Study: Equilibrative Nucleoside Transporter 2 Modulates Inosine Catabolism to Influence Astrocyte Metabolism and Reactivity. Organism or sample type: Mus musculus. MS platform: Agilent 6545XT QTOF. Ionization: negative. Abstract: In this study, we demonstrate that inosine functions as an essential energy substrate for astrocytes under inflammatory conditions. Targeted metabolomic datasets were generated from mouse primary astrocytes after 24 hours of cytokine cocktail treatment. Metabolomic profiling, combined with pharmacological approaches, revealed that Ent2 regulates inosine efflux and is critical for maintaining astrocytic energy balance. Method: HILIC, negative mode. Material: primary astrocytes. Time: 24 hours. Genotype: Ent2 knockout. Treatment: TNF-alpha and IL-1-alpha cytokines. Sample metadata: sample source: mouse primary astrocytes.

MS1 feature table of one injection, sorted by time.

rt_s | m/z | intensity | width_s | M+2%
172 | 141.0 | 3.5e2 | 4 | -
173 | 287.0 | 3.7e2 | 26 | -
173 | 255.2 | 3.1e2 | 12 | -
177 | 173.0 | 3.6e2 | 10 | -
177 | 85.0 | 3.7e2 | 5 | -
182 | 107.0 | 3.7e2 | 3 | -
185 | 135.0 | 3.6e2 | 2 | -
188 | 206.0 | 3.4e2 | 4 | -
188 | 175.0 | 3.3e2 | 10 | -
193 | 136.9 | 2.6e2 | 3 | -
194 | 197.0 | 3.6e2 | 7 | -
198 | 546.8 | 3.2e2 | 2 | -
199 | 742.8 | 3.5e2 | 3 | -
199 | 840.7 | 3.4e2 | 2 | -
200 | 885.8 | 3.2e2 | 5 | -
201 | 690.8 | 3.6e2 | 7 | -
203 | 1274.7 | 3.5e2 | 16 | -
203 | 1180.7 | 2.7e2 | 4 | -
205 | 1010.8 | 3.3e2 | 4 | -
209 | 990.8 | 3.4e2 | 15 | -
209 | 1059.7 | 3.2e2 | 3 | -
209 | 1256.7 | 3.1e2 | 14 | -
211 | 1089.8 | 3.4e2 | 15 | -
211 | 1140.8 | 3.4e2 | 13 | -
211 | 1335.7 | 2.7e2 | 2 | -
212 | 1284.7 | 3.7e2 | 13 | -
212 | 1186.7 | 3.7e2 | 11 | -
213 | 749.8 | 2.8e2 | 5 | -
214 | 1206.7 | 2.7e2 | 3 | -
214 | 1333.7 | 3.4e2 | 10 | -
215 | 1187.2 | 2.9e2 | 6 | -
215 | 1157.7 | 2.3e2 | 8 | -
217 | 1335.7 | 2.6e2 | 3 | -
217 | 1332.7 | 3.0e2 | 9 | -
224 | 1062.7 | 2.4e2 | 3 | -
226 | 966.8 | 3.3e2 | 3 | -
229 | 1083.0 | 3.5e2 | 3 | -
231 | 541.0 | 3.3e2 | 2 | -
231 | 458.9 | 3.7e2 | 5 | -
232 | 159.0 | 3.2e2 | 5 | -
232 | 516.9 | 2.9e2 | 3 | -
232 | 638.9 | 3.1e2 | 3 | -
233 | 540.9 | 3.7e2 | 4 | -
235 | 201.0 | 3.5e2 | 8 | -
235 | 115.0 | 2.8e2 | 5 | -
239 | 86.0 | 3.4e2 | 3 | -
240 | 84.0 | 3.8e2 | 7 | -
245 | 61.0 | 3.0e2 | 6 | -
246 | 220.9 | 3.1e2 | 4 | -
248 | 197.0 | 3.7e2 | 6 | -
256 | 220.9 | 2.9e2 | 8 | -
257 | 173.0 | 3.1e2 | 3 | -
260 | 154.9 | 2.9e2 | 8 | -
260 | 261.1 | 2.7e2 | 4 | -
262 | 113.0 | 3.5e2 | 3 | -
266 | 173.0 | 3.0e2 | 3 | -
270 | 407.0 | 3.3e2 | 2 | -
271 | 100.0 | 3.0e2 | 3 | -
276 | 87.0 | 3.2e2 | 3 | -
278 | 114.0 | 3.1e2 | 2 | -
279 | 217.0 | 3.3e2 | 11 | -
289 | 424.0 | 3.8e2 | 2 | -
291 | 217.0 | 3.3e2 | 6 | -
310 | 217.0 | 3.1e2 | 5 | -
312 | 78.0 | 2.8e2 | 6 | -
312 | 62.0 | 3.7e2 | 3 | -
313 | 428.0 | 3.3e2 | 2 | -
314 | 87.0 | 2.9e2 | 3 | -
315 | 147.0 | 3.0e2 | 3 | -
325 | 412.9 | 3.7e2 | 5 | -
326 | 316.9 | 3.1e2 | 2 | -
327 | 526.8 | 2.8e2 | 4 | -
330 | 196.9 | 2.6e2 | 5 | -
335 | 173.0 | 2.8e2 | 3 | -
340 | 425.1 | 3.6e2 | 2 | -
343 | 96.0 | 3.3e2 | 3 | -
346 | 296.0 | 2.8e2 | 5 | -
348 | 155.0 | 2.8e2 | 4 | -
351 | 165.0 | 3.4e2 | 4 | -
353 | 134.0 | 3.7e2 | 5 | -
354 | 172.1 | 3.1e2 | 2 | -
355 | 517.0 | 2.4e2 | 2 | -
360 | 78.0 | 2.6e2 | 6 | -
360 | 103.0 | 3.3e2 | 9 | -
360 | 435.1 | 3.1e2 | 9 | -
361 | 88.0 | 3.4e2 | 7 | -
365 | 173.1 | 3.8e2 | 3 | -
365 | 176.9 | 2.7e2 | 3 | -
366 | 141.0 | 3.5e2 | 5 | -
366 | 131.1 | 2.7e2 | 3 | -
369 | 520.9 | 3.7e2 | 3 | -
369 | 403.0 | 3.0e2 | 3 | -
370 | 125.9 | 3.5e2 | 4 | -
371 | 504.9 | 2.8e2 | 2 | -
375 | 78.0 | 3.4e2 | 10 | -
385 | 80.9 | 2.6e2 | 4 | -
390 | 80.9 | 3.1e2 | 6 | -
391 | 189.0 | 3.1e2 | 3 | -
394 | 116.9 | 3.7e2 | 19 | -
398 | 122.0 | 2.5e2 | 6 | -
399 | 179.0 | 2.7e2 | 3 | -
414 | 80.9 | 2.8e2 | 5 | -
432 | 80.9 | 3.2e2 | 9 | -
442 | 66.0 | 2.9e2 | 5 | -
453 | 257.0 | 3.3e2 | 18 | -
462 | 167.0 | 3.3e2 | 18 | -
470 | 66.0 | 3.0e2 | 9 | -
475 | 417.1 | 2.7e2 | 6 | -
482 | 258.9 | 3.0e2 | 3 | -
482 | 66.0 | 2.7e2 | 4 | -
483 | 80.9 | 3.6e2 | 37 | -
483 | 83.0 | 3.4e2 | 18 | -
500 | 417.1 | 3.3e2 | 12 | -
501 | 80.9 | 3.8e2 | 25 | -
501 | 66.0 | 3.2e2 | 8 | -
502 | 416.1 | 2.5e2 | 3 | -
504 | 116.9 | 3.8e2 | 25 | -
506 | 137.9 | 2.5e2 | 5 | -
506 | 167.0 | 3.8e2 | 25 | -
510 | 66.0 | 2.8e2 | 5 | -
515 | 120.0 | 3.8e2 | 6 | -
516 | 234.9 | 3.4e2 | 10 | -
519 | 260.1 | 3.3e2 | 7 | -
519 | 116.9 | 3.5e2 | 6 | -
520 | 252.0 | 3.5e2 | 8 | -
521 | 416.1 | 3.1e2 | 8 | -
521 | 66.0 | 2.7e2 | 5 | -
522 | 417.1 | 3.3e2 | 22 | -
522 | 372.1 | 2.4e2 | 6 | -
522 | 120.0 | 3.4e2 | 7 | -
522 | 120.0 | 2.8e2 | 9 | -
523 | 336.9 | 3.8e2 | 11 | -
523 | 436.1 | 3.3e2 | 9 | -
524 | 303.5 | 3.2e2 | 17 | -
527 | 483.7 | 2.7e2 | 4 | -
530 | 221.0 | 2.8e2 | 8 | -
533 | 137.9 | 2.3e2 | 6 | -
548 | 417.1 | 3.5e2 | 9 | -
551 | 477.7 | 3.1e2 | 9 | -
551 | 198.0 | 3.1e2 | 5 | -
552 | 116.9 | 3.1e2 | 7 | -
552 | 303.5 | 2.6e2 | 4 | -
553 | 233.0 | 3.2e2 | 8 | -
553 | 234.9 | 2.8e2 | 13 | -
554 | 463.1 | 2.8e2 | 5 | -
555 | 120.0 | 2.5e2 | 3 | -
555 | 483.4 | 3.7e2 | 11 | -
556 | 80.9 | 3.2e2 | 16 | -
560 | 477.7 | 2.7e2 | 9 | -
561 | 66.0 | 2.5e2 | 4 | -
563 | 120.0 | 3.2e2 | 6 | -
566 | 372.1 | 3.3e2 | 3 | -
566 | 80.9 | 3.0e2 | 3 | -
567 | 260.1 | 2.5e2 | 5 | -
567 | 417.1 | 3.8e2 | 5 | -
569 | 233.0 | 2.9e2 | 9 | -
570 | 198.0 | 2.4e2 | 4 | -
572 | 484.1 | 3.6e2 | 25 | -
573 | 301.0 | 2.6e2 | 2 | -
574 | 477.7 | 3.4e2 | 6 | -
575 | 234.9 | 3.8e2 | 19 | -
575 | 463.1 | 2.9e2 | 5 | -
575 | 237.6 | 2.6e2 | 4 | -
576 | 66.0 | 3.4e2 | 14 | -
577 | 80.9 | 2.8e2 | 9 | -
578 | 281.1 | 2.9e2 | 3 | -
579 | 477.7 | 3.1e2 | 4 | -
580 | 120.0 | 3.8e2 | 13 | -
580 | 344.0 | 3.1e2 | 11 | -
585 | 467.2 | 2.6e2 | 4 | -
590 | 463.0 | 2.8e2 | 8 | -
591 | 233.0 | 2.6e2 | 12 | -
592 | 544.4 | 3.1e2 | 4 | -
593 | 344.0 | 2.7e2 | 6 | -
593 | 456.0 | 2.5e2 | 7 | -
593 | 208.0 | 2.9e2 | 4 | -
593 | 237.6 | 2.8e2 | 4 | -
595 | 199.0 | 2.4e2 | 5 | -
596 | 489.4 | 3.2e2 | 8 | -
597 | 544.4 | 2.6e2 | 4 | -
598 | 301.0 | 3.3e2 | 7 | -
599 | 467.0 | 3.0e2 | 20 | -
601 | 120.0 | 3.8e2 | 4 | -
601 | 116.9 | 2.6e2 | 4 | -
603 | 97.0 | 3.7e2 | 17 | -
605 | 120.0 | 3.8e2 | 6 | -
605 | 281.5 | 3.3e2 | 9 | -
605 | 208.0 | 3.2e2 | 5 | -
608 | 478.1 | 3.2e2 | 5 | -
608 | 468.7 | 3.3e2 | 4 | -
609 | 344.0 | 3.3e2 | 8 | -
610 | 234.9 | 3.3e2 | 26 | -
611 | 617.1 | 2.7e2 | 4 | -
613 | 233.0 | 3.3e2 | 6 | -
613 | 208.0 | 3.2e2 | 6 | -
614 | 466.9 | 3.1e2 | 4 | -
616 | 467.2 | 3.0e2 | 3 | -
616 | 372.1 | 3.2e2 | 13 | -
616 | 281.5 | 3.4e2 | 8 | -
618 | 80.9 | 3.1e2 | 5 | -
